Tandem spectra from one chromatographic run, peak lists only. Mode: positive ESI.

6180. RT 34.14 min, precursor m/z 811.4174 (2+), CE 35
308.203/0.04  439.235/0.03  456.170/0.02  538.267/0.03  555.093/0.02  665.748/0.15  666.546/0.17  671.027/0.02  680.041/1.00  680.989/0.19  682.026/0.02  722.317/0.12  723.019/0.19  727.472/0.08  728.412/0.04  736.223/0.66  736.979/0.85  737.900/0.02  787.798/0.17  788.586/0.17  793.154/0.11  793.952/0.06  994.334/0.08  995.378/0.04  1065.338/0.12  1066.367/0.10  1067.457/0.02  1136.516/0.03  1164.458/0.24  1165.449/0.21  1166.505/0.06  1181.395/0.02  1221.453/0.14  1222.468/0.15  1223.551/0.04  1358.486/0.02

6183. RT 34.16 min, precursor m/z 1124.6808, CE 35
863.539/0.03  864.505/0.03  881.675/0.01  898.468/0.02  899.473/0.02  948.551/0.02  949.598/0.02  967.644/0.01  994.521/0.06  995.515/0.08  1037.595/0.04  1038.588/0.06  1061.610/0.01  1062.604/0.02  1065.522/0.73  1066.530/1.00  1067.613/0.07  1095.534/0.03  1096.650/0.03  1105.540/0.18  1106.546/0.25  1107.648/0.02

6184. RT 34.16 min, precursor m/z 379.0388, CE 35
309.942/1.00  311.014/0.81

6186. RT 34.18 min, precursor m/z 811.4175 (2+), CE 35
308.244/0.03  421.226/0.02  456.111/0.03  538.388/0.02  657.627/0.02  666.105/0.25  666.962/0.06  670.989/0.02  671.726/0.03  679.745/0.30  680.445/0.54  681.573/0.04  722.694/0.21  723.456/0.04  727.701/0.06  728.538/0.04  736.566/1.00  737.460/0.17  780.097/0.02  787.864/0.08  788.537/0.09  792.698/0.04  793.532/0.09  794.500/0.02  994.425/0.05  995.368/0.03  1065.392/0.09  1066.398/0.06  1137.600/0.02  1164.430/0.19  1165.445/0.17  1166.596/0.04  1221.451/0.09  1222.441/0.08  1223.462/0.03  1359.643/0.02

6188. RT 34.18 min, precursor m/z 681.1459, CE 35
260.066/0.04  313.068/0.01  314.164/0.16  329.095/1.00  353.109/0.03

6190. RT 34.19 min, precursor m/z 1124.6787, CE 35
768.391/0.01  820.523/0.01  852.521/0.01  863.436/0.04  864.460/0.03  881.500/0.02  882.510/0.01  898.482/0.02  899.472/0.02  948.467/0.02  949.515/0.03  967.517/0.01  994.513/0.06  995.525/0.09  1037.577/0.03  1038.545/0.06  1061.846/0.01  1062.761/0.02  1065.621/0.78  1066.553/1.00  1067.561/0.07  1095.586/0.02  1096.631/0.03  1105.648/0.17  1106.580/0.27  1107.671/0.02

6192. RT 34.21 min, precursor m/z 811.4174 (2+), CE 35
308.343/0.04  421.220/0.02  439.230/0.02  456.167/0.02  538.259/0.02  609.212/0.02  611.759/0.02  657.331/0.02  666.035/0.23  666.923/0.05  680.034/0.70  680.928/0.16  722.368/0.10  723.039/0.15  727.660/0.06  728.576/0.02  736.554/1.00  737.408/0.23  788.082/0.17  788.877/0.03  793.061/0.08  793.938/0.05  994.444/0.05  995.403/0.03  1065.389/0.11  1066.428/0.07  1136.513/0.02  1137.505/0.02  1164.454/0.22  1165.459/0.16  1166.509/0.05  1181.527/0.02  1221.467/0.12  1222.478/0.09  1223.424/0.03  1358.476/0.02

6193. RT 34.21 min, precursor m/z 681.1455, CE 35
260.160/0.03  313.063/0.01  314.149/0.16  329.073/1.00  353.055/0.03

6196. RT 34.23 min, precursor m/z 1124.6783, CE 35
768.423/0.01  863.376/0.02  864.471/0.04  898.550/0.01  899.521/0.01  949.494/0.02  967.514/0.01  994.537/0.04  995.527/0.09  1022.647/0.01  1037.506/0.02  1038.557/0.07  1062.624/0.02  1065.572/0.29  1066.563/1.00  1067.547/0.07  1096.562/0.03  1105.765/0.10  1106.626/0.24  1107.592/0.02

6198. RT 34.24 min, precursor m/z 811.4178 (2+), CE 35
308.176/0.04  421.306/0.02  439.317/0.03  456.151/0.02  538.392/0.02  611.607/0.03  666.064/0.28  667.056/0.07  671.498/0.02  679.743/0.45  680.500/0.56  722.597/0.22  723.574/0.06  727.346/0.02  728.032/0.08  736.255/0.57  736.973/1.00  780.246/0.02  787.836/0.12  788.568/0.12  793.073/0.07  794.044/0.06  994.445/0.06  995.370/0.04  1065.421/0.10  1066.467/0.07  1067.445/0.02  1136.412/0.02  1137.456/0.02  1164.439/0.27  1165.458/0.19  1166.480/0.07  1221.465/0.12  1222.510/0.12  1223.467/0.03  1358.536/0.02

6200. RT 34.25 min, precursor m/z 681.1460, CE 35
260.094/0.03  299.151/0.01  313.239/0.02  314.057/0.15  329.121/1.00  352.994/0.04

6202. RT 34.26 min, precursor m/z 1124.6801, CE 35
863.497/0.01  864.569/0.04  898.342/0.01  899.587/0.02  949.592/0.02  967.715/0.01  994.414/0.02  995.500/0.09  1022.571/0.01  1037.575/0.02  1038.588/0.08  1039.640/0.01  1062.623/0.02  1065.698/0.38  1066.547/1.00  1067.562/0.08  1078.610/0.01  1095.604/0.01  1096.622/0.03  1105.720/0.08  1106.590/0.28  1107.657/0.01

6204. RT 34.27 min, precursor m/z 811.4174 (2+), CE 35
308.169/0.02  456.157/0.04  538.391/0.02  555.261/0.02  657.296/0.02  666.080/0.22  666.952/0.07  671.297/0.01  679.724/0.36  680.474/0.46  681.557/0.03  682.611/0.02  722.630/0.19  723.521/0.04  727.679/0.06  728.468/0.03  736.566/1.00  737.490/0.14  780.305/0.02  788.061/0.26  789.036/0.05  793.016/0.08  793.800/0.08  994.430/0.05  995.452/0.04  1065.396/0.10  1066.415/0.09  1067.434/0.02  1137.665/0.02  1164.402/0.19  1165.434/0.18  1166.363/0.06  1181.345/0.02  1221.516/0.11  1222.569/0.09  1223.612/0.03

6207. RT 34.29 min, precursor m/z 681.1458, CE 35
260.205/0.03  313.096/0.02  314.164/0.17  329.069/1.00  353.114/0.03

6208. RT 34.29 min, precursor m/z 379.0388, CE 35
309.971/0.55  310.964/1.00

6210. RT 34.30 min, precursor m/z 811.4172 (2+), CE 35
308.237/0.04  456.262/0.04  538.297/0.03  555.223/0.02  657.547/0.04  666.040/0.30  666.916/0.06  671.078/0.03  672.011/0.03  680.071/0.93  681.097/0.19  722.630/0.23  723.563/0.05  727.613/0.08  728.434/0.06  736.283/0.67  737.058/1.00  779.739/0.03  788.055/0.17  789.051/0.06  793.475/0.11  794.351/0.03  994.362/0.06  995.347/0.04  996.706/0.02  1065.328/0.12  1066.360/0.08  1067.396/0.03  1137.587/0.03  1164.466/0.24  1165.404/0.22  1166.418/0.08  1221.445/0.14  1222.484/0.13  1223.495/0.03  1359.531/0.02

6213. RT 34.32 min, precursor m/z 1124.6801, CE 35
768.413/0.01  863.608/0.02  864.463/0.03  899.397/0.02  949.407/0.02  994.669/0.04  995.599/0.08  1037.574/0.01  1038.572/0.06  1062.724/0.02  1065.568/0.25  1066.561/1.00  1067.535/0.06  1096.691/0.04  1105.578/0.05  1106.595/0.26  1107.642/0.02

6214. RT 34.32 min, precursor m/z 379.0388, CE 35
310.055/1.00  310.985/0.62

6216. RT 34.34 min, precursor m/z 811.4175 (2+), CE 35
308.113/0.03  421.207/0.02  439.281/0.02  538.350/0.02  626.178/0.01  657.807/0.02  666.021/0.21  666.952/0.04  671.668/0.01  679.725/0.30  680.453/0.48  722.360/0.09  723.012/0.11  727.612/0.06  728.382/0.04  736.544/1.00  737.413/0.14  780.377/0.02  787.710/0.06  788.524/0.13  793.216/0.07  793.962/0.03  994.318/0.04  995.306/0.03  1065.405/0.10  1066.424/0.06  1067.448/0.02  1136.387/0.02  1164.459/0.20  1165.480/0.15  1166.423/0.05  1221.437/0.09  1222.381/0.08  1223.423/0.03  1358.597/0.01  1359.509/0.01

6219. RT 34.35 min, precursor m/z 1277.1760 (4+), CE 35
875.231/0.62  944.977/0.72  975.312/1.00  1246.891/0.64  1259.779/0.43  1306.525/0.48  1382.117/0.52  1397.315/0.61  1399.271/0.59  1475.512/0.30  1563.677/0.32  1825.289/0.50

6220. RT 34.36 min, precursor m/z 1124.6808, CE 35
863.507/0.02  864.498/0.03  898.294/0.01  899.419/0.02  949.564/0.02  967.619/0.01  994.506/0.04  995.496/0.09  1037.572/0.03  1038.529/0.06  1062.668/0.02  1065.490/0.40  1066.518/1.00  1067.560/0.07  1078.696/0.01  1095.645/0.02  1096.578/0.03  1105.568/0.10  1106.544/0.27  1107.745/0.02

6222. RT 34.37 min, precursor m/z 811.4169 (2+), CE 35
308.223/0.03  421.168/0.02  439.140/0.02  665.826/0.12  666.450/0.12  671.073/0.01  672.015/0.02  680.044/0.72  680.882/0.08  681.572/0.01  722.659/0.17  723.461/0.04  727.705/0.07  728.576/0.01  736.517/1.00  737.421/0.23  780.419/0.01  787.796/0.08  788.472/0.12  793.164/0.08  794.186/0.04  795.367/0.01  994.385/0.05  995.492/0.03  1065.340/0.08  1066.409/0.07  1067.374/0.03  1136.462/0.02  1137.566/0.01  1164.475/0.20  1165.450/0.15  1166.429/0.06  1221.454/0.10  1222.544/0.07  1223.543/0.02  1358.566/0.02

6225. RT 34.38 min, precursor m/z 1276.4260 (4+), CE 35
931.496/0.52  1143.448/0.56  1253.459/0.54  1475.922/0.84  1491.099/0.86  1532.765/0.26  1621.825/0.94  1864.817/0.26  1876.354/0.20  1883.372/0.60  1909.481/1.00

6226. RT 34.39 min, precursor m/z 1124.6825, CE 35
863.483/0.02  864.517/0.03  882.530/0.01  899.388/0.02  949.554/0.03  967.479/0.01  994.559/0.03  995.509/0.09  1037.512/0.01  1038.559/0.06  1062.815/0.02  1065.713/0.20  1066.585/1.00  1067.614/0.10  1096.591/0.04  1105.794/0.04  1106.605/0.27  1107.716/0.03

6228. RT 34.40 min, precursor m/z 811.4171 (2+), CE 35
308.175/0.06  438.700/0.02  456.278/0.03  533.295/0.03  657.534/0.04  666.081/0.40  667.022/0.06  671.229/0.03  679.771/0.66  680.453/0.60  681.540/0.04  682.585/0.03  722.687/0.28  723.517/0.05  727.271/0.02  727.978/0.06  736.264/0.75  737.046/1.00  780.297/0.03  787.740/0.17  788.530/0.20  793.148/0.11  794.013/0.08  994.330/0.08  995.400/0.05  1065.407/0.16  1066.457/0.09  1067.517/0.02  1136.621/0.02  1164.494/0.30  1165.440/0.20  1166.521/0.09  1221.481/0.18  1222.514/0.12  1223.565/0.04  1358.535/0.02

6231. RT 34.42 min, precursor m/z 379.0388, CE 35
309.996/1.00  310.960/0.60

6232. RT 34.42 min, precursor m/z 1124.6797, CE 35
767.257/0.01  768.431/0.01  863.321/0.04  864.431/0.04  881.446/0.01  898.457/0.02  899.515/0.02  948.498/0.02  949.555/0.02  994.537/0.08  995.532/0.09  1037.688/0.06  1038.596/0.05  1061.600/0.01  1062.698/0.01  1065.592/0.82  1066.561/1.00  1067.577/0.06  1095.509/0.02  1096.502/0.04  1105.540/0.17  1106.588/0.26  1107.559/0.02

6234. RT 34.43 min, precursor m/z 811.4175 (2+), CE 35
308.254/0.03  421.212/0.02  439.307/0.02  456.343/0.02  538.256/0.02  665.779/0.13  666.445/0.11  671.536/0.02  680.049/0.74  680.984/0.10  682.083/0.02  714.585/0.02  722.274/0.09  723.006/0.15  727.761/0.04  728.549/0.04  736.580/1.00  737.468/0.16  788.165/0.16  788.981/0.03  792.657/0.03  793.523/0.09  794.271/0.02  794.977/0.02  994.273/0.04  995.442/0.03  1065.302/0.07  1066.425/0.08  1067.513/0.02  1136.357/0.02  1164.477/0.22  1165.520/0.16  1166.453/0.07  1221.479/0.11  1222.489/0.08  1223.585/0.03

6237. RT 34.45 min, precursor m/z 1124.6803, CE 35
786.516/0.01  863.456/0.02  864.509/0.03  882.449/0.01  899.614/0.01  912.538/0.01  949.690/0.02  967.343/0.01  994.635/0.02  995.512/0.08  1037.934/0.03  1038.608/0.05  1062.607/0.02  1065.657/0.19  1066.511/1.00  1067.610/0.09  1078.446/0.01  1096.612/0.03  1106.508/0.29  1107.583/0.03

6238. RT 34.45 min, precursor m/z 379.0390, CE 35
309.923/1.00  310.931/0.92

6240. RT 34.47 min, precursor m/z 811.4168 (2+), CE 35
308.162/0.05  421.200/0.03  439.218/0.05  456.162/0.02  533.477/0.02  538.294/0.02  609.333/0.02  611.441/0.02  626.254/0.02  666.056/0.41  666.817/0.07  671.476/0.06  679.795/0.60  680.545/0.77  722.594/0.30  723.402/0.05  727.692/0.09  728.545/0.07  736.268/0.92  737.027/1.00  780.285/0.03  788.054/0.27  788.928/0.08  793.097/0.14  794.022/0.05  994.410/0.07  995.446/0.04  1065.467/0.15  1066.458/0.10  1136.503/0.03  1164.477/0.32  1165.469/0.21  1166.546/0.08  1221.400/0.19  1222.432/0.13  1223.453/0.05

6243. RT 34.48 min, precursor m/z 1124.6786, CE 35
863.461/0.02  864.425/0.03  882.367/0.01  899.555/0.02  949.526/0.02  994.661/0.03  995.591/0.08  1037.653/0.01  1038.525/0.05  1062.586/0.02  1065.673/0.24  1066.589/1.00  1067.601/0.11  1078.625/0.01  1096.553/0.03  1105.837/0.04  1106.609/0.29  1107.652/0.02

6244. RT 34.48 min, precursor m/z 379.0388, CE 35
309.955/1.00  310.927/0.67

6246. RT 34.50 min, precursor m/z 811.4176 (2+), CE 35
308.196/0.03  421.244/0.02  439.143/0.02  456.299/0.02  498.062/0.01  538.264/0.02  658.126/0.02  666.090/0.25  666.828/0.05  671.675/0.02  679.790/0.31  680.443/0.50  681.460/0.02  722.662/0.15  723.467/0.05  727.386/0.04  728.040/0.05  736.581/1.00  737.443/0.18  780.279/0.02  788.073/0.16  789.010/0.05  793.121/0.06  793.879/0.05  994.414/0.06  995.487/0.04  1065.349/0.09  1066.374/0.07  1067.475/0.02  1137.356/0.02  1164.494/0.18  1165.454/0.15  1166.476/0.06  1221.464/0.10  1222.456/0.09  1223.534/0.03

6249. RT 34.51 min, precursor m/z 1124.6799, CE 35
767.497/0.01  863.427/0.04  864.449/0.04  881.613/0.01  882.547/0.01  898.409/0.02  899.484/0.02  948.615/0.01  949.558/0.02  966.627/0.01  967.611/0.01  994.510/0.08  995.530/0.08  1037.627/0.05  1038.582/0.05  1061.629/0.01  1062.628/0.02  1065.551/0.84  1066.524/1.00  1067.509/0.06  1095.550/0.03  1096.596/0.03  1105.564/0.19  1106.571/0.27  1107.640/0.01

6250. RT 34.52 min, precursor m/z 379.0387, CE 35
309.962/1.00  310.942/0.76

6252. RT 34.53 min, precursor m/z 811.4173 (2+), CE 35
308.245/0.03  421.282/0.01  439.369/0.02  456.088/0.02  498.012/0.01  538.371/0.02  626.266/0.02  666.019/0.21  666.909/0.07  671.364/0.03  680.012/0.63  680.945/0.14  722.549/0.17  723.380/0.05  727.315/0.02  727.999/0.06  736.573/1.00  737.424/0.18  780.360/0.02  787.771/0.08  788.551/0.10  792.762/0.03  793.612/0.07  994.378/0.04  995.391/0.02  1037.607/0.01  1065.391/0.09  1066.398/0.06  1067.435/0.01  1164.510/0.20  1165.470/0.16  1166.454/0.03  1182.683/0.01  1221.451/0.09  1222.483/0.08  1223.543/0.03

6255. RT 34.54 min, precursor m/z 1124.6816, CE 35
863.340/0.04  864.407/0.04  881.525/0.01  898.510/0.02  899.477/0.02  948.557/0.02  949.579/0.02  994.503/0.07  995.529/0.08  1037.541/0.04  1038.560/0.06  1061.603/0.02  1062.651/0.02  1065.582/0.73  1066.539/1.00  1067.611/0.06  1095.534/0.03  1096.637/0.03  1105.568/0.18  1106.588/0.25  1107.669/0.02

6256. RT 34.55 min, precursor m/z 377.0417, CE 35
308.014/0.56  308.999/1.00

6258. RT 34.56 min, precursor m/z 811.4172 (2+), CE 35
308.210/0.04  421.258/0.01  439.184/0.02  456.181/0.02  538.174/0.02  657.579/0.02  666.014/0.21  666.924/0.03  671.085/0.01  679.699/0.33  680.512/0.43  713.574/0.01  722.627/0.19  723.481/0.03  727.786/0.07  728.598/0.02  736.525/1.00  737.449/0.19  780.484/0.01  788.118/0.17  788.991/0.02  793.186/0.09  794.017/0.04  994.315/0.05  995.368/0.02  1037.347/0.01  1065.355/0.08  1066.408/0.07  1067.348/0.02  1137.469/0.01  1164.452/0.18  1165.464/0.14  1166.558/0.04  1221.488/0.08  1222.506/0.09  1223.450/0.03

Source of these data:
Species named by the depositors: Spinacia oleracea
Instrument: LTQ-FT (Thermo Fisher Scientific)
Sample: organism: Spinacia oleracea; treatment: UV cut film; tissue: leaf; cultivar: Nihon
